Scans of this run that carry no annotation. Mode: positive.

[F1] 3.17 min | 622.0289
|Product m/z|Relative|
|:---|:---|
|622.0286|999|
|540.0062|115|
|477.9890|44|
|558.0159|42|
|393.9704|27|
|455.9870|24|
|475.9940|24|
|415.9738|17|
|413.9763|17|
|541.0070|14|
|331.9521|12|
|351.9592|10|
|289.9418|9|
|457.9856|8|
|373.9658|6|
|559.0211|5|
|478.9912|5|
|291.9385|5|

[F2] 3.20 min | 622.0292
|Product m/z|Relative|
|:---|:---|
|622.0291|999|
|540.0060|117|
|477.9891|49|
|558.0172|44|
|475.9932|29|
|393.9713|25|
|455.9879|23|
|413.9767|17|
|415.9733|17|
|541.0093|15|
|331.9538|14|
|351.9578|10|
|457.9841|7|
|478.9913|6|
|289.9433|6|
|291.9374|6|
|395.9690|6|
|329.9599|6|
|333.9495|6|
|559.0208|5|
|353.9542|5|

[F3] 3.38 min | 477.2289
|Product m/z|Relative|
|:---|:---|
|477.2310|999|
|249.0655|106|
|231.0559|104|
|387.1321|99|

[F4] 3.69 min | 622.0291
|Product m/z|Relative|
|:---|:---|
|622.0286|999|
|540.0057|119|
|477.9884|49|
|558.0160|46|
|393.9713|28|
|475.9933|28|
|455.9869|23|
|413.9757|20|
|415.9721|17|
|541.0089|15|
|331.9546|15|
|351.9606|9|
|289.9435|9|
|457.9837|6|
|290.9274|6|
|353.9545|6|
|291.9377|6|
|559.0209|6|
|395.9667|6|
|329.9592|5|

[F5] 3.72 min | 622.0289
|Product m/z|Relative|
|:---|:---|
|622.0286|999|
|540.0057|128|
|558.0154|43|
|477.9883|41|
|475.9928|28|
|393.9703|26|
|455.9860|22|
|413.9775|19|
|415.9715|19|
|541.0099|15|
|331.9524|14|
|351.9604|8|
|457.9838|7|
|289.9446|7|
|353.9554|7|
|478.9875|6|
|287.9456|6|
|395.9655|6|
|559.0194|5|

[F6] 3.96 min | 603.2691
|Product m/z|Relative|
|:---|:---|
|415.1642|999|
|263.0801|616|
|245.0696|369|
|416.1680|213|
|227.0591|124|
|264.0836|66|
|433.1726|40|
|417.1678|40|
|246.0723|40|

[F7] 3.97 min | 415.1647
|Product m/z|Relative|
|:---|:---|
|245.0693|999|
|263.0801|821|
|227.0586|371|
|264.0835|89|
|209.0486|83|
|415.1648|62|
|246.0710|62|
|189.0457|53|
|228.0624|44|

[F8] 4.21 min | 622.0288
|Product m/z|Relative|
|:---|:---|
|622.0287|999|
|540.0053|110|
|477.9901|42|
|558.0157|40|
|475.9931|26|
|393.9709|24|
|455.9877|21|
|413.9789|16|
|415.9717|14|
|541.0078|13|
|331.9534|12|
|351.9590|9|
|353.9529|6|
|457.9837|6|
|289.9429|6|
|559.0198|6|
|333.9503|5|
|291.9380|5|

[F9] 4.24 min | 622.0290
|Product m/z|Relative|
|:---|:---|
|622.0289|999|
|540.0059|121|
|477.9898|46|
|558.0172|42|
|475.9932|26|
|393.9723|23|
|455.9875|21|
|415.9726|17|
|413.9776|15|
|331.9539|13|
|541.0078|12|
|351.9598|10|
|289.9416|8|
|353.9539|7|
|457.9849|6|
|287.9466|6|
|478.9878|6|

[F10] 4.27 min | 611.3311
|Product m/z|Relative|
|:---|:---|
|611.3248|999|
|608.3156|443|
|608.8158|286|
|609.3195|211|
|345.1831|77|
|133.0854|56|
|470.2666|54|
|417.2252|46|
|609.8195|44|
|471.2633|36|
|497.1898|35|
|486.2644|33|

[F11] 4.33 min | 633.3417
|Product m/z|Relative|
|:---|:---|
|633.3353|999|
|630.3302|275|
|630.8312|143|
|631.3389|66|
|344.1747|65|
|133.0850|50|
|437.2338|47|

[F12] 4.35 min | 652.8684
|Product m/z|Relative|
|:---|:---|
|89.0604|999|
|437.2441|988|
|393.1962|913|
|337.1033|837|

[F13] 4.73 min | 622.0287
|Product m/z|Relative|
|:---|:---|
|622.0289|999|
|540.0061|118|
|477.9885|45|
|558.0167|42|
|475.9946|27|
|393.9709|26|
|455.9870|21|
|413.9777|17|
|415.9714|17|
|541.0070|14|
|331.9535|14|
|351.9598|8|
|457.9860|7|
|289.9424|7|
|353.9554|6|
|478.9865|6|
|291.9382|6|
|559.0212|5|
|269.9375|5|

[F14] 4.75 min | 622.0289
|Product m/z|Relative|
|:---|:---|
|622.0289|999|
|540.0052|121|
|477.9895|50|
|558.0158|46|
|475.9940|29|
|455.9863|24|
|393.9716|23|
|413.9779|18|
|541.0063|17|
|415.9726|16|
|331.9527|13|
|351.9593|10|
|289.9421|9|
|457.9828|7|
|395.9630|6|
|559.0225|6|
|353.9540|5|

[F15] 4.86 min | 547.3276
|Product m/z|Relative|
|:---|:---|
|298.1679|999|
|422.2442|719|
|547.3283|575|
|297.1598|420|
|299.1727|312|
|423.2458|250|
|272.1510|228|
|424.2537|127|
|273.1526|102|
|271.1461|97|
|283.1450|74|
|126.0928|62|
|545.3126|48|

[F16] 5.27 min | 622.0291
|Product m/z|Relative|
|:---|:---|
|622.0289|999|
|540.0062|117|
|477.9893|47|
|558.0159|42|
|475.9934|24|
|455.9865|22|
|393.9717|21|
|413.9765|18|
|415.9737|14|
|541.0095|14|
|331.9547|14|
|351.9583|10|
|478.9910|7|
|457.9833|7|
|353.9571|6|
|289.9424|5|
|287.9463|5|

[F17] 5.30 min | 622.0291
|Product m/z|Relative|
|:---|:---|
|622.0287|999|
|540.0066|116|
|558.0169|43|
|477.9884|43|
|475.9932|24|
|455.9876|22|
|393.9715|20|
|413.9765|17|
|415.9719|16|
|541.0099|13|
|331.9535|11|
|289.9406|9|
|351.9613|8|
|457.9820|7|
|269.9356|5|
|353.9557|5|
|478.9884|5|
|291.9401|5|

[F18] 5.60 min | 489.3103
|Product m/z|Relative|
|:---|:---|
|237.1005|999|
|219.0893|379|
|201.0797|277|
|363.2065|272|
|343.1560|120|
|447.1594|105|
|238.1035|80|
|429.1558|79|
|364.2090|78|
|183.0693|73|
|345.1946|68|
|361.1731|60|
|255.1103|55|
|367.1713|52|
|487.3102|50|

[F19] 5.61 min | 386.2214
|Product m/z|Relative|
|:---|:---|
|237.1003|999|
|219.0897|398|
|201.0793|196|
|278.1270|108|
|183.0687|107|
|258.0789|101|
|273.0760|93|
|235.0636|69|
|238.1040|68|
|260.1181|59|
|343.1555|56|
|279.1211|51|
|363.2043|44|
|255.1113|42|

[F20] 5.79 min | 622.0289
|Product m/z|Relative|
|:---|:---|
|622.0287|999|
|540.0053|119|
|477.9892|44|
|558.0172|44|
|475.9937|27|
|393.9707|26|
|455.9874|22|
|413.9778|17|
|415.9727|17|
|331.9540|15|
|541.0076|15|
|351.9586|10|
|457.9831|9|
|353.9557|7|
|289.9418|7|
|478.9922|7|
|287.9463|6|
|559.0206|6|
|291.9389|5|
|290.9276|5|

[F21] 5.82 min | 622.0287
|Product m/z|Relative|
|:---|:---|
|622.0287|999|
|540.0056|120|
|477.9890|42|
|558.0168|40|
|475.9922|27|
|393.9705|25|
|455.9882|21|
|413.9760|17|
|415.9703|16|
|331.9555|15|
|541.0071|14|
|351.9604|10|
|289.9417|8|
|478.9851|7|
|457.9813|6|
|287.9456|5|
|559.0198|5|
|395.9664|5|

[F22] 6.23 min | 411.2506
|Product m/z|Relative|
|:---|:---|
|411.2515|999|

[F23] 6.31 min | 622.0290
|Product m/z|Relative|
|:---|:---|
|622.0287|999|
|540.0058|110|
|477.9893|45|
|558.0161|40|
|475.9950|27|
|393.9699|25|
|455.9890|23|
|413.9755|18|
|415.9736|17|
|541.0069|17|
|331.9539|12|
|351.9614|11|
|289.9408|8|
|457.9837|6|
|353.9551|6|
|559.0194|5|

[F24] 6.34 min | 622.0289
|Product m/z|Relative|
|:---|:---|
|622.0288|999|
|540.0063|119|
|477.9888|46|
|558.0153|43|
|475.9944|24|
|393.9709|24|
|455.9885|23|
|415.9711|17|
|413.9786|16|
|541.0073|14|
|331.9540|13|
|351.9589|9|
|353.9539|8|
|457.9830|7|
|289.9426|7|
|333.9479|7|
|559.0143|6|
|478.9891|6|

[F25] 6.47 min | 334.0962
|Product m/z|Relative|
|:---|:---|
|149.0592|999|
|105.0335|562|
|215.0222|263|
|197.0118|201|
|179.0007|153|
|150.0625|103|
|160.9913|70|
|106.0361|48|

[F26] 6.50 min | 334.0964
|Product m/z|Relative|
|:---|:---|
|149.0591|999|
|105.0335|577|
|215.0228|251|
|197.0117|209|
|179.0013|135|
|150.0629|97|
|160.9907|64|
|106.0369|41|

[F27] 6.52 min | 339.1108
|Product m/z|Relative|
|:---|:---|
|337.1043|999|
|105.0336|145|
|149.0588|85|

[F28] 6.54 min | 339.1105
|Product m/z|Relative|
|:---|:---|
|337.1051|999|
|247.1210|218|
|265.1324|162|
|229.1115|60|
|149.0627|47|
|105.0366|46|
|266.1385|41|
|337.2568|41|

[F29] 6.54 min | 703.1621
|Product m/z|Relative|
|:---|:---|
|373.2264|999|
|374.2301|467|
|407.0542|250|
|391.2376|247|
|149.0604|125|
|392.2372|100|
|375.2307|99|
|409.0554|94|
|377.2220|77|
|355.2249|73|
|337.1016|64|
|408.0608|62|
|245.1385|61|
|644.0106|54|

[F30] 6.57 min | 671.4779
|Product m/z|Relative|
|:---|:---|
|373.2270|999|
|391.2362|263|
|374.2288|215|
|355.2152|180|
|671.4787|118|
|669.3331|61|

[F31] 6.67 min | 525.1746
|Product m/z|Relative|
|:---|:---|
|525.1757|999|
|373.2283|156|
|355.2161|48|
|483.3465|36|
|339.2956|32|
|261.1025|30|
|333.0959|30|
|484.3484|30|
|371.2114|26|

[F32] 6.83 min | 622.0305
|Product m/z|Relative|
|:---|:---|
|622.0302|999|
|540.0065|126|
|477.9903|47|
|558.0177|40|
|475.9941|29|
|393.9697|25|
|455.9893|25|
|413.9774|18|
|541.0099|18|
|415.9729|16|
|351.1215|15|
|331.9554|13|
|457.9854|10|
|289.9436|8|
|351.9604|8|
|275.1564|6|
|478.9865|6|
|333.9474|6|
|559.0215|6|
|353.9583|5|
|287.9489|5|

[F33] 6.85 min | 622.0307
|Product m/z|Relative|
|:---|:---|
|622.0308|999|
|540.0082|119|
|477.9897|45|
|558.0161|38|
|475.9943|31|
|393.9712|24|
|455.9870|23|
|413.9770|20|
|541.0106|16|
|415.9729|16|
|331.9535|12|
|351.9594|8|
|559.0203|7|
|353.9569|6|
|457.9838|6|
|478.9895|6|
|395.9681|6|
|289.9428|6|
|333.9510|5|

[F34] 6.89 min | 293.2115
|Product m/z|Relative|
|:---|:---|
|275.1536|999|
|149.0120|566|
|257.1420|456|
|131.0016|405|
|167.0227|222|
|223.0490|169|
|239.1300|138|
|95.0845|84|
|98.9743|64|
|179.1432|58|
|276.1567|58|
|112.9906|56|
|112.0312|49|

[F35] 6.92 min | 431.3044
|Product m/z|Relative|
|:---|:---|
|294.1954|999|
|275.1543|857|
|349.1904|788|
|223.0485|758|
|149.0120|709|
|331.1798|679|
|203.1115|580|
|131.0011|537|
|112.0277|372|
|293.1632|309|
|167.0210|288|
|257.1437|262|
|276.1572|204|
|294.6977|193|
|332.1841|173|
|212.1171|136|
|239.1325|126|
|183.1767|112|
|350.1927|99|
|257.2099|96|
|121.0327|88|
|109.0990|67|
|295.1969|61|
|224.0539|59|
|95.0872|59|
|303.1983|53|
|313.1705|47|
|333.1773|46|
|112.9904|43|
|168.0250|41|
|123.1183|40|

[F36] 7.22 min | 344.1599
|Product m/z|Relative|
|:---|:---|
|105.0341|999|
|163.0759|846|
|164.0794|102|
|106.0375|91|

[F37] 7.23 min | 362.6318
|Product m/z|Relative|
|:---|:---|
|105.0339|999|
|163.0760|517|
|215.0232|209|
|197.0128|153|
|179.0018|109|
|106.0370|104|
|164.0801|72|
|243.1013|56|
|160.9919|55|

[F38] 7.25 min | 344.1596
|Product m/z|Relative|
|:---|:---|
|105.0341|999|
|163.0760|946|
|164.0796|120|
|106.0378|82|

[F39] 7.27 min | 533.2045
|Product m/z|Relative|
|:---|:---|
|503.1426|999|
|163.0758|953|
|105.0339|932|
|362.1316|829|
|399.1136|619|
|521.1520|437|
|504.1420|294|
|301.1123|251|
|381.1058|248|
|319.0534|172|
|400.1201|169|
|215.0240|157|
|164.0789|144|
|209.0668|108|
|363.1339|84|
|197.0098|82|
|365.1339|80|
|160.9893|79|
|522.1498|77|
|179.0041|72|
|505.1488|71|
|382.1057|60|
|198.0161|55|

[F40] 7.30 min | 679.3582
|Product m/z|Relative|
|:---|:---|
|365.1388|999|
|366.1436|270|
|337.2065|249|
|337.1079|118|
|679.3568|96|
|355.2200|63|
|367.1485|50|
|319.1951|46|
|335.2234|42|

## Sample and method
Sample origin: Homo sapiens
Mass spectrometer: maXis
Preparation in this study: Standard methanol extraction of feces; C18 reversed-phase UHPLC; Bruker maXis Impact Q-TOF, positive mode LC-MS/MS.
Study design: Untargeted LC-MS/MS metabolomics of human fecal samples extracted with methanol.
Sample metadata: method: C18 RP-UHPLC, positive mode, maXis Impact; extract: methanol; material: feces
Dataset: DDW fecal samples
Keywords: human, fecal
